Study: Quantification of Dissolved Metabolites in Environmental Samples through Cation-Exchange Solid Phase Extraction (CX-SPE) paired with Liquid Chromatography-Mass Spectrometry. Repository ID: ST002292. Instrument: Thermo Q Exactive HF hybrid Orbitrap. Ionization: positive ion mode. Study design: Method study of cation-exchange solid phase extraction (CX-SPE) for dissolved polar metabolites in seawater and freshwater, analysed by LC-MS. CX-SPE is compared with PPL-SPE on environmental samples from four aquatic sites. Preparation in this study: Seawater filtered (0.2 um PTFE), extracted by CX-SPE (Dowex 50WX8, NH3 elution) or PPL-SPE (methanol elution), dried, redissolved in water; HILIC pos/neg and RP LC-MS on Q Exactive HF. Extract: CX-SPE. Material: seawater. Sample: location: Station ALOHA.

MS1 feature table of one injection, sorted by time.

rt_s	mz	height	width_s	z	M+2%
510	150.113	2.2e4	13	-	-
510	403.234	2.0e4	5	-	-
510	196.064	1.9e4	10	-	-
511	84.045	2.2e4	36	-	-
511	217.107	2.2e4	12	-	-
511	88.022	2.0e4	33	-	-
511	179.064	1.8e4	10	-	-
511	153.102	1.7e4	7	-	-
512	79.125	3.7e4	12	-	-
512	98.061	2.2e4	47	-	-
512	163.087	1.9e4	7	-	-
512	226.054	1.7e4	28	-	-
513	117.066	9.9e4	14	-	-
513	125.130	7.3e4	13	-	-
513	93.034	1.9e4	5	-	-
514	180.984	1.3e5	15	-	-
514	121.029	3.1e4	20	-	-
514	118.069	2.3e4	8	-	-
514	212.165	2.2e4	10	-	-
514	407.050	2.0e4	18	-	-
514	147.055	1.9e4	11	-	-
514	212.323	1.7e4	6	-	-
514	523.232	1.7e4	7	-	-
514	154.050	8.9e4	21	-	-
514	579.688	3.6e4	36	-	-
514	222.113	3.3e4	20	-	-
514	714.212	2.4e4	22	-	-
514	163.116	2.3e4	11	-	-
514	393.291	1.9e4	22	-	-
515	170.118	3.9e4	19	-	-
515	251.223	2.6e4	97	-	-
515	536.165	2.1e4	28	-	-
515	207.124	1.8e4	13	-	-
516	179.035	8.3e4	84	-	-
516	445.667	7.4e4	48	-	-
516	252.138	3.9e4	157	-	-
516	658.250	2.4e4	27	-	-
516	113.060	2.3e4	59	-	-
516	138.969	2.2e4	40	-	-
516	153.066	2.2e4	20	-	-
516	170.093	1.9e4	10	-	-
517	127.050	8.6e4	12	-	-
517	492.238	2.6e4	36	-	-
517	229.199	2.5e4	55	-	-
517	184.108	2.1e4	37	-	-
518	100.040	2.1e4	22	-	-
518	202.108	2.0e4	26	-	-
518	551.710	2.0e4	22	-	-
518	371.092	1.7e4	9	-	-
519	524.217	5.0e4	67	-	-
519	179.064	2.5e4	34	-	-
519	110.080	2.1e4	15	-	-
519	350.612	1.9e4	18	-	-
519	616.289	1.8e4	9	-	-
520	106.053	6.4e4	10	-	-
520	181.034	4.7e4	48	-	-
520	475.144	4.4e4	29	-	-
520	176.092	3.3e4	33	-	-
520	197.027	2.7e4	22	-	-
520	561.083	2.3e4	16	-	-
520	331.202	2.0e4	8	-	-
520	678.997	1.8e4	12	-	-
520	416.373	1.8e4	7	-	-
520	233.916	1.7e4	19	-	-
521	448.165	3.4e4	68	-	-
521	174.113	2.9e4	40	-	-
521	427.155	2.6e4	55	-	-
521	397.398	2.0e4	8	-	-
522	236.149	8.0e4	14	-	-
522	178.040	4.0e4	11	-	-
522	429.198	3.0e4	39	-	-
522	474.646	2.9e4	21	-	-
522	128.071	2.9e4	58	-	-
522	227.259	2.6e4	10	-	-
522	275.104	2.5e4	43	-	-
522	137.107	1.9e4	31	-	-
522	120.056	1.8e4	6	-	-
522	102.067	1.8e4	11	-	-
522	218.211	1.6e4	8	-	-
522	200.103	1.6e4	9	-	-
523	256.118	2.9e4	25	-	-
523	150.092	2.4e4	38	-	-
523	114.067	2.3e4	33	-	-
523	176.039	2.1e4	7	-	-
523	278.903	2.0e4	8	-	-
523	164.107	1.9e4	18	-	-
523	218.936	1.8e4	10	-	-
523	318.170	1.8e4	7	-	-
523	180.109	1.8e4	19	-	-
523	167.093	1.7e4	6	-	-
524	193.010	8.8e4	11	-	-
524	388.124	7.5e4	11	-	-
524	195.000	4.9e4	15	-	-
524	456.156	3.3e4	29	-	-
524	146.118	2.7e4	36	-	-
524	275.278	2.7e4	59	-	-
524	218.062	2.6e4	9	-	-
524	599.212	2.4e4	10	-	-
524	171.077	2.3e4	21	-	-
524	109.102	2.2e4	19	-	-
